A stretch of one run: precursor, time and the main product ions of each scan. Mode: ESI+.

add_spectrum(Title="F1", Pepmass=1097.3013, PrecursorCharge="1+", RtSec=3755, peak_list=[
    (419.351,0.246),
    (580.438,0.219),
    (636.015,0.229),
    (772.872,0.230),
    (809.856,0.373),
    (825.179,0.406),
    (835.792,1.000),
    (843.462,0.221),
    (925.014,0.267),
    (950.725,0.494),
    (998.962,0.410),
    (1038.116,0.244),
    (1068.285,0.280),
    (1080.705,0.569)
])

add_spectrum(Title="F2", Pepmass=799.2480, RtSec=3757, peak_list=[
    (183.988,1.000),
    (184.992,0.057),
    (414.293,0.017),
    (615.623,0.025),
    (657.626,0.116),
    (658.728,0.155),
    (710.913,0.017),
    (711.753,0.019),
    (739.523,0.240),
    (740.570,0.178),
    (755.406,0.108),
    (756.429,0.045),
    (780.673,0.037),
    (781.799,0.216)
])

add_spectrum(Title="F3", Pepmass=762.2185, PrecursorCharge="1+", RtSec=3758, peak_list=[
    (183.993,1.000),
    (280.993,0.548),
    (281.991,0.353),
    (283.015,0.837),
    (284.000,0.282),
    (284.968,0.186),
    (430.060,0.184),
    (431.049,0.508),
    (432.083,0.259),
    (433.039,0.307),
    (504.116,0.191),
    (505.105,0.807),
    (506.108,0.534),
    (507.099,0.877)
])

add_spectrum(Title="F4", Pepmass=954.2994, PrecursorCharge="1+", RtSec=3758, peak_list=[
    (149.103,0.059),
    (237.080,1.000),
    (238.080,0.255),
    (239.076,0.152),
    (247.865,0.057),
    (263.971,0.057),
    (342.088,0.061),
    (458.349,0.066),
    (570.653,0.071),
    (621.298,0.066),
    (668.875,0.074),
    (835.534,0.061),
    (912.950,0.070),
    (949.063,0.058)
])

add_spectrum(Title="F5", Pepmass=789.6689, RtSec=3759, peak_list=[
    (184.065,1.000),
    (185.064,0.178),
    (186.013,0.035),
    (770.775,0.036),
    (771.739,0.112)
])

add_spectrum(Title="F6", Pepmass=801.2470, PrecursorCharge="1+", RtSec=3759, peak_list=[
    (184.007,1.000),
    (185.002,0.108),
    (638.788,0.103),
    (658.702,0.030),
    (659.657,0.835),
    (660.613,0.637),
    (677.580,0.049),
    (741.583,0.099),
    (742.660,0.053),
    (755.608,0.032),
    (757.672,0.193),
    (758.601,0.043),
    (782.591,0.310),
    (783.636,0.120)
])

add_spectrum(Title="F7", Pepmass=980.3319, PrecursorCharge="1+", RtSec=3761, peak_list=[
    (281.001,0.414),
    (341.037,0.237),
    (355.157,0.162),
    (429.096,0.605),
    (503.116,0.255),
    (600.656,0.477),
    (798.838,0.163),
    (835.750,0.363),
    (836.942,0.202),
    (837.745,0.197),
    (903.249,1.000),
    (961.833,0.421),
    (962.642,0.567),
    (963.450,0.215)
])

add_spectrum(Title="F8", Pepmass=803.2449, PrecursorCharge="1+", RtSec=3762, peak_list=[
    (183.993,1.000),
    (184.968,0.123),
    (356.142,0.065),
    (372.076,0.049),
    (414.365,0.067),
    (661.598,0.242),
    (678.675,0.060),
    (679.686,0.193),
    (680.706,0.055),
    (744.642,0.074),
    (759.599,0.670),
    (760.644,0.365),
    (785.021,0.087),
    (785.896,0.097)
])

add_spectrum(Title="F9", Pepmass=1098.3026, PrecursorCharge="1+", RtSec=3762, peak_list=[
    (355.026,0.222),
    (547.540,0.239),
    (559.606,0.139),
    (727.221,0.255),
    (756.555,0.146),
    (835.740,0.274),
    (836.727,0.148),
    (927.837,0.149),
    (944.811,0.217),
    (958.241,0.180),
    (1018.941,0.298),
    (1026.240,0.174),
    (1082.224,1.000),
    (1083.052,0.420)
])

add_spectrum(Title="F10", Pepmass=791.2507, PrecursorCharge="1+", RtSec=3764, peak_list=[
    (125.000,0.024),
    (184.073,1.000),
    (185.077,0.253),
    (186.078,0.144)
])

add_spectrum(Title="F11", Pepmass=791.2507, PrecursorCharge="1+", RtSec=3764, peak_list=[
    (183.996,1.000),
    (185.003,0.266),
    (186.019,0.189),
    (605.594,0.236),
    (606.593,0.288),
    (649.658,0.142),
    (650.673,0.073),
    (731.666,0.041),
    (732.642,0.023),
    (745.561,0.029),
    (747.515,0.119),
    (748.557,0.050),
    (772.657,0.173),
    (773.671,0.074)
])

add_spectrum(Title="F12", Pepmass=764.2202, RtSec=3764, peak_list=[
    (149.045,0.054),
    (151.042,0.045),
    (184.073,1.000),
    (185.077,0.133),
    (283.049,0.053),
    (300.062,0.037),
    (301.059,0.075),
    (302.060,0.039),
    (303.056,0.041),
    (357.068,0.034),
    (359.065,0.031),
    (361.026,0.049),
    (363.024,0.036),
    (419.033,0.050)
])

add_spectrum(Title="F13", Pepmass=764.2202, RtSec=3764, peak_list=[
    (184.015,0.791),
    (281.032,0.329),
    (282.027,0.376),
    (283.026,0.977),
    (284.017,0.520),
    (285.019,0.497),
    (431.102,0.296),
    (432.100,0.339),
    (433.095,0.520),
    (505.147,0.329),
    (506.158,0.493),
    (507.125,1.000),
    (508.135,0.518),
    (509.111,0.548)
])

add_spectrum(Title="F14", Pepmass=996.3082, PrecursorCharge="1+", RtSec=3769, peak_list=[
    (266.989,0.231),
    (281.058,0.294),
    (325.100,0.078),
    (340.974,0.520),
    (355.048,0.772),
    (371.171,1.000),
    (429.080,0.488),
    (445.091,0.947),
    (503.132,0.090),
    (519.180,0.259),
    (813.866,0.160),
    (936.565,0.088),
    (977.948,0.165),
    (978.740,0.104)
])

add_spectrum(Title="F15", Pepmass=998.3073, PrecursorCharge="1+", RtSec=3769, peak_list=[
    (341.065,0.198),
    (342.075,0.137),
    (355.206,0.424),
    (356.121,0.222),
    (357.040,0.248),
    (371.165,0.428),
    (372.218,0.241),
    (373.212,0.253),
    (445.137,0.288),
    (447.241,0.198),
    (521.334,0.147),
    (835.793,0.725),
    (836.757,1.000),
    (980.303,0.159)
])

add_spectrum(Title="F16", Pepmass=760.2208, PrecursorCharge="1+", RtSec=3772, peak_list=[
    (149.045,0.938),
    (184.073,0.318),
    (221.084,0.457),
    (225.043,0.388),
    (281.051,0.664),
    (283.048,0.334),
    (299.062,1.000),
    (300.063,0.363),
    (301.059,0.507),
    (341.018,0.361),
    (359.029,0.570),
    (361.026,0.461),
    (415.037,0.319),
    (417.035,0.417)
])

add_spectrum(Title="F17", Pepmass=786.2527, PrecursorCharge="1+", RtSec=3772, peak_list=[
    (184.010,1.000),
    (281.054,0.093),
    (429.125,0.113),
    (503.178,0.249),
    (602.638,0.093),
    (644.748,0.119),
    (645.623,0.118),
    (724.762,0.077),
    (725.780,0.124),
    (726.575,0.518),
    (727.685,0.273),
    (728.733,0.083),
    (741.203,0.097),
    (768.990,0.093)
])

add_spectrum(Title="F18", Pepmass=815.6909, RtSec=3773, peak_list=[
    (183.988,1.000),
    (184.986,0.170),
    (185.978,0.053),
    (630.645,0.021),
    (796.739,0.062),
    (797.733,0.219),
    (798.730,0.010)
])

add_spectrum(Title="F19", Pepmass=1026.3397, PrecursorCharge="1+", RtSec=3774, peak_list=[
    (327.081,0.353),
    (355.119,0.306),
    (402.329,0.297),
    (445.226,0.504),
    (710.708,0.296),
    (784.688,0.310),
    (810.955,0.377),
    (890.798,0.386),
    (964.229,0.442),
    (965.965,0.322),
    (968.759,0.292),
    (1008.076,0.923),
    (1009.057,1.000),
    (1010.348,0.359)
])

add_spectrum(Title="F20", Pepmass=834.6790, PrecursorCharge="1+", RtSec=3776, peak_list=[
    (446.379,0.016),
    (649.593,0.022),
    (652.709,0.045),
    (747.571,0.018),
    (774.600,0.046),
    (775.688,0.069),
    (776.653,1.000),
    (777.521,0.025)
])

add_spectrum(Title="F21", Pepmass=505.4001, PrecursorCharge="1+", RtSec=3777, peak_list=[
    (220.917,0.172),
    (280.977,0.806),
    (282.013,0.485),
    (283.026,1.000),
    (416.116,0.147),
    (417.038,0.691),
    (445.446,0.251),
    (447.392,0.155),
    (459.536,0.186),
    (460.286,0.592),
    (486.865,0.146),
    (487.487,0.902),
    (488.402,0.292),
    (496.713,0.177)
])

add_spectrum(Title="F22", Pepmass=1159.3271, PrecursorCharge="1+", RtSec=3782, peak_list=[
    (281.087,0.154),
    (324.982,0.073),
    (341.046,0.152),
    (355.013,0.653),
    (371.037,0.148),
    (429.135,0.797),
    (445.212,0.131),
    (447.214,0.090),
    (503.161,0.183),
    (577.094,0.085),
    (998.887,0.098),
    (1111.172,1.000),
    (1125.194,0.379),
    (1142.090,0.130)
])

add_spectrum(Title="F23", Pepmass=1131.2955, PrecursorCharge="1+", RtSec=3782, peak_list=[
    (267.142,0.406),
    (341.016,0.367),
    (355.056,1.000),
    (356.101,0.455),
    (357.128,0.525),
    (371.071,0.903),
    (372.159,0.543),
    (373.143,0.424),
    (429.162,0.797),
    (430.108,0.623),
    (445.160,0.655),
    (446.260,0.623),
    (447.177,0.592),
    (1114.161,0.319)
])

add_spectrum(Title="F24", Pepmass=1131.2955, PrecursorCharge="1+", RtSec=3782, peak_list=[
    (266.899,0.335),
    (281.048,0.278),
    (325.048,0.195),
    (340.923,0.550),
    (341.967,0.377),
    (355.136,0.884),
    (356.112,0.539),
    (371.162,1.000),
    (372.032,0.540),
    (429.111,0.796),
    (430.152,0.638),
    (445.066,0.603),
    (446.147,0.799),
    (519.188,0.198)
])

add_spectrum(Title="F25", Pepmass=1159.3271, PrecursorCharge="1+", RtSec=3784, peak_list=[
    (341.104,0.902),
    (342.154,0.601),
    (355.132,0.814),
    (356.002,0.398),
    (371.140,0.706),
    (429.108,0.980),
    (430.079,0.537),
    (445.196,0.427),
    (996.883,0.450),
    (997.915,0.399),
    (1078.083,0.468),
    (1099.061,0.643),
    (1141.155,1.000),
    (1141.939,0.947)
])

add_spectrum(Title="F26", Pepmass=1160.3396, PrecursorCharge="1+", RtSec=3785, peak_list=[
    (342.121,0.107),
    (355.117,0.288),
    (356.168,0.116),
    (357.021,0.131),
    (429.120,0.373),
    (430.147,0.344),
    (431.268,0.175),
    (504.206,0.176),
    (505.152,0.079),
    (1097.354,0.075),
    (1111.623,0.084),
    (1112.840,0.295),
    (1113.453,1.000),
    (1127.486,0.417)
])

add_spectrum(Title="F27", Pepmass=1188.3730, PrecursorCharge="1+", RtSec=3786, peak_list=[
    (267.101,0.100),
    (281.078,0.324),
    (282.109,0.136),
    (341.060,0.266),
    (355.089,0.805),
    (356.109,0.425),
    (371.125,0.116),
    (429.085,1.000),
    (430.119,0.760),
    (445.220,0.145),
    (503.223,0.342),
    (504.233,0.355),
    (1112.182,0.744),
    (1126.514,0.246)
])

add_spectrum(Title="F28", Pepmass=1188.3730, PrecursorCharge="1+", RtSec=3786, peak_list=[
    (251.099,0.037),
    (267.043,0.076),
    (281.064,0.212),
    (325.011,0.056),
    (341.012,0.282),
    (355.131,0.747),
    (371.073,0.112),
    (429.134,1.000),
    (445.181,0.091),
    (503.134,0.327),
    (577.264,0.061),
    (1109.793,0.044),
    (1111.388,0.262),
    (1125.389,0.241)
])

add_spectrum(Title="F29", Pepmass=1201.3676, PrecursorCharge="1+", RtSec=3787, peak_list=[
    (786.709,0.270),
    (821.803,0.259),
    (827.711,0.179),
    (833.903,0.191),
    (863.277,0.366),
    (888.711,0.151),
    (894.946,0.240),
    (1009.064,0.328),
    (1077.456,0.148),
    (1101.408,0.156),
    (1142.230,0.273),
    (1159.189,0.158),
    (1172.321,0.192),
    (1184.182,1.000)
])

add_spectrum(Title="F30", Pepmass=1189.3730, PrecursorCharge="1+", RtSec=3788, peak_list=[
    (281.151,0.267),
    (355.039,1.000),
    (356.027,0.949),
    (357.066,0.618),
    (429.182,0.822),
    (430.040,0.833),
    (431.083,0.687),
    (432.063,0.225),
    (503.217,0.330),
    (505.140,0.280),
    (506.221,0.250),
    (1113.586,0.298),
    (1114.395,0.604),
    (1128.439,0.707)
])

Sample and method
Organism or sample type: Mus musculus
MS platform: LTQ Orbitrap Velos Pro
Run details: treatment: mock inoculation (PBS); time: 7 days; material: lung; method: lipidomics LC-MS/MS positive mode, LTQ Orbitrap Velos Pro
Dataset: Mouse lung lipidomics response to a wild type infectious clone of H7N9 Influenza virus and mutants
